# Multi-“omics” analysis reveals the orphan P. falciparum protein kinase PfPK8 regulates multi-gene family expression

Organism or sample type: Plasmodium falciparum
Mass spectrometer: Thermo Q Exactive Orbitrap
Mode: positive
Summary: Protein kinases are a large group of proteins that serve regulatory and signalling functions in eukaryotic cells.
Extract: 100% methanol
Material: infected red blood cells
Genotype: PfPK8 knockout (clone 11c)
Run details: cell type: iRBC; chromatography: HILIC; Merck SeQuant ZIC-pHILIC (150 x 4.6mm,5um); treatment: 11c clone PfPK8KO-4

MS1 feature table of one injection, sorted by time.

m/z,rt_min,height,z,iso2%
416.215,5.66,7.7e5,-,-
86.066,5.66,7.4e5,-,-
980.277,5.66,7.3e5,-,-
86.952,5.66,6.7e5,-,-
260.149,5.66,6.5e5,-,-
738.507,5.66,6.5e5,1,-
298.274,5.66,5.9e5,-,-
87.287,5.66,5.9e5,-,-
822.601,5.66,5.0e5,-,-
678.507,5.66,5.0e5,-,-
353.267,5.66,4.9e5,-,-
86.178,5.66,2.4e5,-,-
184.067,5.66,2.2e5,-,-
86.728,5.66,1.4e5,-,-
384.187,5.67,1.2e6,-,-
816.641,5.67,7.3e5,-,-
257.267,5.67,5.0e5,-,-
177.127,5.67,4.7e5,-,-
701.558,5.67,4.0e5,-,-
615.572,5.67,2.4e5,-,-
197.152,5.67,2.3e5,-,-
357.283,5.67,2.1e5,-,-
238.115,5.69,6.3e5,-,-
161.096,5.69,2.3e5,-,-
401.341,5.69,2.1e5,-,-
1058.285,5.71,5.2e5,-,-
369.240,5.71,2.3e5,-,-
215.139,5.74,1.0e6,-,-
87.176,5.75,1.0e6,-,-
86.952,5.75,5.0e5,-,-
89.842,5.75,4.6e5,-,-
759.644,5.75,2.8e5,-,-
243.170,5.75,2.3e5,-,-
585.528,5.75,2.2e5,-,-
684.552,5.77,1.9e5,-,-
124.039,5.77,1.8e5,-,-
1128.314,5.78,6.8e5,-,-
663.574,5.78,5.4e5,-,-
627.576,5.78,4.2e5,-,-
86.178,5.78,3.4e5,-,-
166.050,5.80,5.3e5,-,-
822.601,5.80,4.5e5,-,-
753.562,5.80,4.0e5,-,-
878.814,5.80,3.9e5,-,-
89.954,5.80,1.5e5,-,-
642.597,5.81,7.5e5,-,-
691.508,5.81,4.2e5,-,-
764.532,5.81,3.7e5,-,-
87.511,5.83,9.5e5,-,-
392.287,5.83,6.5e5,-,-
239.237,5.83,4.5e5,-,-
739.510,5.83,3.5e5,-,-
381.297,5.83,3.0e5,-,-
169.086,5.85,4.3e5,-,-
217.107,5.85,3.7e5,-,-
765.607,5.85,3.5e5,-,-
378.212,5.85,1.9e5,-,-
354.273,5.85,1.5e5,-,-
116.070,5.85,1.3e5,-,-
184.067,5.86,2.6e5,-,-
385.346,5.86,1.8e5,-,-
343.161,5.88,5.4e5,-,-
146.081,5.88,5.3e5,-,-
340.260,5.88,4.9e5,-,-
87.847,5.88,4.1e5,-,-
755.539,5.88,4.1e5,-,-
734.639,5.88,2.4e5,-,-
693.525,5.88,1.9e5,-,-
130.966,5.88,1.9e5,-,-
536.165,5.88,1.7e5,-,-
87.063,5.88,1.7e5,-,-
193.600,5.91,2.3e5,-,-
284.222,5.91,1.7e5,-,-
243.170,5.91,1.4e5,-,-
760.469,5.93,8.9e5,-,-
678.507,5.93,3.8e5,-,-
815.631,5.93,2.9e5,-,-
177.091,5.93,1.9e5,-,-
302.150,5.94,4.1e5,-,-
204.123,5.94,1.8e5,-,-
649.629,5.94,1.6e5,-,-
585.529,5.96,1.6e5,-,-
401.341,5.97,2.0e5,-,-
1133.306,5.97,1.9e5,-,-
87.176,5.99,6.6e5,-,-
624.556,5.99,4.8e5,-,-
234.134,5.99,1.9e5,-,-
214.090,6.00,3.8e5,-,-
598.540,6.00,3.5e5,-,-
334.186,6.00,1.8e5,-,-
298.310,6.00,1.5e5,-,-
90.409,6.00,1.3e5,-,-
86.066,6.02,5.5e5,-,-
86.178,6.02,2.6e5,-,-
735.641,6.02,1.8e5,-,-
584.525,6.04,5.8e5,-,-
984.270,6.04,3.6e5,-,-
793.559,6.04,3.2e5,-,-
615.571,6.04,1.8e5,-,-
383.331,6.04,1.8e5,-,-
151.096,6.05,6.4e5,-,-
353.266,6.05,3.4e5,-,-
615.405,6.05,2.7e5,-,-
238.114,6.05,1.6e5,-,-
313.248,6.05,1.5e5,-,-
722.559,6.07,3.8e5,-,-
733.614,6.07,2.0e5,-,-
265.180,6.10,1.5e5,-,-
189.112,6.11,1.2e5,-,-
385.347,6.11,1.1e5,-,-
87.511,6.13,8.0e5,-,-
223.096,6.13,5.4e5,-,-
1058.289,6.13,4.8e5,-,-
798.601,6.13,4.0e5,-,-
764.525,6.13,3.9e5,-,-
343.161,6.13,3.5e5,-,-
171.101,6.13,3.3e5,-,-
298.274,6.13,2.9e5,-,-
758.642,6.13,2.1e5,-,-
188.128,6.13,1.3e5,-,-
87.847,6.15,3.9e5,-,-
90.409,6.15,1.8e5,-,-
340.762,6.16,1.5e5,-,-
686.570,6.18,2.9e5,-,-
123.080,6.18,1.7e5,-,-
440.250,6.19,9.1e5,1,-
803.635,6.19,4.1e5,-,-
1206.324,6.19,3.7e5,-,-
496.340,6.19,3.3e5,-,-
385.190,6.19,1.5e5,-,-
250.188,6.21,2.8e5,-,-
664.585,6.22,3.1e5,-,-
578.522,6.22,2.7e5,-,-
362.217,6.22,2.5e5,-,-
250.118,6.24,3.4e5,-,-
753.563,6.24,3.0e5,-,-
416.216,6.24,1.7e5,-,-
86.066,6.25,4.2e5,-,-
530.282,6.25,1.6e5,-,-
983.274,6.29,3.1e5,-,-
701.559,6.29,2.6e5,-,-
401.341,6.29,1.6e5,-,-
190.107,6.30,1.4e5,-,-
649.632,6.30,1.2e5,-,-
643.604,6.32,2.4e5,-,-
851.788,6.34,4.3e5,-,-
213.098,6.34,3.6e5,-,-
1133.304,6.34,2.4e5,-,-
284.222,6.34,2.3e5,-,-
86.178,6.34,2.2e5,-,-
340.260,6.34,2.2e5,-,-
243.170,6.34,1.3e5,-,-
87.847,6.35,2.9e5,-,-
606.554,6.35,2.7e5,-,-
763.529,6.35,1.4e5,-,-
788.771,6.37,4.2e5,-,-
587.544,6.37,2.0e5,-,-
735.641,6.37,1.4e5,-,-
255.145,6.37,1.4e5,-,-
87.735,6.38,1.1e6,-,-
90.409,6.40,2.5e5,-,-
693.527,6.40,2.3e5,-,-
453.344,6.40,1.3e5,-,-
314.280,6.41,1.1e6,-,-
873.773,6.41,8.5e5,-,-
87.511,6.41,4.2e5,-,-
87.176,6.41,3.4e5,-,-
172.169,6.41,3.0e5,-,-
101.071,6.41,2.7e5,-,-
302.305,6.41,2.4e5,-,-
820.737,6.41,2.4e5,-,-
123.055,6.41,2.4e5,-,-
123.080,6.41,2.2e5,-,-
304.176,6.41,2.0e5,-,-
476.251,6.41,1.3e5,-,-
836.546,6.41,1.3e5,-,-
111.044,6.41,1.3e5,-,-
1202.334,6.45,5.2e5,-,-
86.066,6.45,3.8e5,-,-
650.642,6.45,2.5e5,-,-
896.769,6.46,6.3e5,-,-
214.090,6.48,3.3e5,-,-
251.164,6.48,2.7e5,-,-
87.176,6.49,2.5e5,-,-
87.735,6.51,9.2e5,-,-
894.753,6.51,3.1e5,-,-
820.738,6.51,2.7e5,-,-
649.632,6.51,2.2e5,-,-
735.505,6.51,1.4e5,-,-
496.341,6.51,1.2e5,-,-
187.126,6.51,1.1e5,-,-
90.633,6.51,1.1e5,-,-
815.635,6.52,1.2e5,-,-
116.070,6.54,2.3e5,-,-
315.283,6.54,2.0e5,-,-
888.797,6.56,1.9e5,-,-
871.757,6.57,3.8e5,-,-
90.409,6.57,2.5e5,-,-
788.460,6.59,3.8e5,-,-
104.070,6.59,2.7e5,-,-
661.562,6.59,1.1e5,-,-
153.091,6.60,1.7e5,-,-
739.510,6.62,1.5e5,-,-
822.753,6.64,4.0e5,-,-
161.096,6.64,3.6e5,-,-
765.608,6.64,2.9e5,-,-
177.091,6.64,2.4e5,-,-
705.525,6.65,3.1e5,-,-
87.176,6.65,2.3e5,-,-
908.254,6.65,2.0e5,-,-
168.123,6.67,2.3e5,-,-
923.788,6.67,2.3e5,-,-
920.767,6.67,1.9e5,-,-
838.555,6.68,2.0e5,-,-
950.812,6.68,1.3e5,-,-
196.105,6.68,1.3e5,-,-
90.409,6.70,2.9e5,-,-
798.601,6.70,1.8e5,-,-
604.538,6.70,1.5e5,-,-
760.704,6.72,4.1e5,-,-
87.176,6.72,2.4e5,-,-
90.633,6.72,1.9e5,-,-
921.770,6.72,1.7e5,-,-
189.112,6.72,1.7e5,-,-
244.154,6.72,1.5e5,-,-
784.518,6.72,1.1e5,-,-
900.799,6.75,9.1e5,-,-
836.768,6.75,2.2e5,-,-
185.128,6.75,1.9e5,-,-
419.316,6.75,1.6e5,-,-
793.561,6.75,1.5e5,-,-
829.713,6.75,1.5e5,-,-
898.785,6.76,1.0e6,-,-
848.770,6.76,8.2e5,-,-
902.815,6.76,6.9e5,-,-
897.772,6.76,4.1e5,-,-
87.511,6.76,3.1e5,-,-
1030.805,6.76,2.2e5,-,-
90.520,6.76,1.6e5,-,-
786.534,6.78,2.6e5,-,-
761.440,6.78,2.4e5,-,-
764.532,6.78,1.8e5,-,-
864.799,6.80,2.1e5,-,-
453.344,6.80,1.7e5,-,-
882.605,6.81,9.0e5,-,-
899.789,6.81,6.1e5,-,-
870.754,6.81,4.8e5,-,-
903.819,6.81,4.1e5,1,-
890.814,6.81,1.7e5,-,-
663.574,6.81,1.3e5,-,-
849.773,6.83,5.3e5,-,-
901.804,6.83,5.2e5,-,-
922.783,6.83,4.0e5,-,-
926.814,6.83,2.7e5,-,-
865.579,6.83,2.4e5,-,-
278.160,6.83,1.7e5,-,-
872.770,6.84,1.1e6,-,-
850.784,6.84,9.2e5,1,21
877.804,6.84,8.7e5,-,-
788.550,6.84,7.0e5,-,-
846.754,6.84,5.4e5,1,-
87.400,6.84,4.9e5,-,-
925.804,6.84,2.9e5,-,-
86.066,6.84,2.6e5,-,-
276.196,6.84,2.4e5,-,-
276.144,6.84,2.2e5,-,-
179.106,6.86,5.3e5,-,-
738.506,6.86,3.6e5,-,-
130.966,6.86,3.1e5,-,-
262.165,6.86,2.6e5,-,-
288.290,6.86,2.4e5,-,-
879.817,6.86,2.1e5,-,-
232.154,6.86,1.8e5,-,-
530.283,6.86,1.7e5,-,-
115.075,6.86,1.7e5,-,-
206.139,6.86,1.5e5,-,-
196.105,6.86,1.4e5,-,-
97.065,6.86,1.4e5,-,-
163.075,6.86,1.4e5,-,-
90.520,6.88,1.8e5,-,-
248.149,6.89,2.5e5,-,-
905.833,6.89,2.2e5,-,-
868.737,6.91,1.9e5,-,-
200.201,6.93,3.0e5,-,-
814.559,6.93,1.8e5,-,-
187.126,6.93,1.8e5,-,-
1032.815,6.93,1.5e5,-,-
883.609,6.94,4.7e5,-,-
188.128,6.94,2.1e5,-,-
86.066,6.96,2.0e5,-,-
265.180,6.96,1.4e5,-,-
274.274,6.97,8.0e5,-,-
878.813,6.97,5.0e5,-,-
729.525,6.97,2.3e5,-,-
761.734,6.97,2.1e5,-,-
340.259,6.97,1.4e5,-,-
821.740,6.97,1.3e5,-,-
87.847,6.97,1.2e5,-,-
650.643,6.97,1.1e5,-,-
837.771,6.99,1.4e5,-,-
90.744,6.99,1.3e5,-,-
880.591,7.01,3.4e5,-,-
204.123,7.01,2.5e5,-,-
256.175,7.01,1.6e5,-,-
812.553,7.02,4.3e5,-,-
90.409,7.02,4.1e5,-,-
862.784,7.02,2.9e5,1,-
860.769,7.02,2.7e5,-,-
87.511,7.02,1.7e5,-,-
129.102,7.02,1.6e5,-,-
239.149,7.02,1.6e5,-,-
810.528,7.02,1.4e5,-,-
844.736,7.04,4.0e5,-,-
90.521,7.04,2.1e5,-,-
823.757,7.04,1.9e5,1,-
275.277,7.04,1.7e5,-,-
441.253,7.04,1.1e5,-,-
760.440,7.05,2.0e5,-,-
662.571,7.05,1.3e5,-,-
813.552,7.07,2.8e5,-,-
950.812,7.07,1.9e5,-,-
921.770,7.07,1.7e5,-,-
708.545,7.07,1.1e5,-,-
693.526,7.08,2.4e5,-,-
881.594,7.08,1.8e5,-,-
336.201,7.08,1.6e5,-,-
886.785,7.08,1.6e5,-,-
927.818,7.08,1.6e5,-,-
895.757,7.08,1.5e5,-,-
855.578,7.08,1.5e5,-,-
1004.784,7.08,1.3e5,-,-
1032.819,7.08,1.1e5,-,-
878.575,7.08,1.1e5,-,-
924.799,7.10,4.5e5,-,-
220.118,7.10,1.4e5,-,-
884.611,7.10,1.3e5,-,-
470.370,7.10,1.3e5,-,-
837.547,7.10,1.2e5,-,-
906.843,7.10,1.2e5,-,-
866.582,7.12,1.4e5,-,-
836.543,7.12,1.4e5,-,-
861.774,7.12,1.2e5,-,-
130.159,7.14,1.2e6,-,-
812.548,7.14,3.8e5,-,-
90.744,7.14,1.7e5,-,-
688.490,7.14,1.2e5,-,-
153.091,7.15,1.2e5,-,-
948.800,7.15,1.2e5,-,-
787.525,7.18,1.2e5,-,-
845.741,7.22,1.8e5,-,-
144.982,7.25,1.0e6,-,-
453.344,7.25,1.8e5,-,-
195.123,7.26,7.4e5,1,-
791.561,7.26,7.3e5,-,-
854.574,7.26,2.4e5,-,-
114.091,7.26,1.3e5,-,-
762.533,7.28,2.4e5,-,-
90.745,7.28,2.1e5,-,-
212.149,7.28,1.7e5,-,-
131.162,7.28,1.6e5,-,-
101.071,7.28,1.6e5,-,-
355.064,7.28,1.4e5,-,-
239.128,7.28,1.2e5,-,-
306.191,7.28,1.2e5,-,-
269.194,7.28,1.2e5,-,-
378.212,7.31,3.3e5,-,-
304.175,7.31,2.5e5,-,-
123.055,7.31,2.3e5,-,-
476.250,7.31,1.5e5,-,-
760.732,7.31,1.5e5,-,-
158.154,7.31,1.4e5,-,-
530.282,7.31,1.4e5,-,-
146.980,7.33,5.2e5,-,-
168.123,7.38,2.7e5,-,-
213.099,7.38,1.9e5,-,-
834.599,7.38,1.2e5,-,-
884.768,7.38,1.2e5,-,-
130.966,7.39,2.2e5,-,-
403.271,7.39,1.2e5,-,-
336.202,7.41,2.0e5,-,-
835.667,7.41,1.2e5,-,-
271.154,7.41,1.1e5,-,-
232.154,7.42,2.1e5,-,-
830.718,7.42,1.7e5,-,-
292.175,7.44,1.7e5,-,-
185.117,7.44,1.1e5,-,-
144.138,7.46,4.4e5,-,-
818.713,7.46,3.0e5,-,-
87.735,7.46,2.5e5,-,-
134.081,7.46,1.3e5,-,-
322.186,7.46,1.3e5,-,-
187.096,7.46,1.2e5,-,-
842.719,7.47,5.7e5,-,-
251.164,7.47,2.0e5,-,-
837.682,7.47,1.3e5,-,-
813.845,7.50,1.7e5,-,-
87.400,7.50,1.4e5,-,-
827.700,7.52,3.1e5,-,-
815.857,7.52,1.3e5,-,-
234.134,7.54,2.5e5,-,-
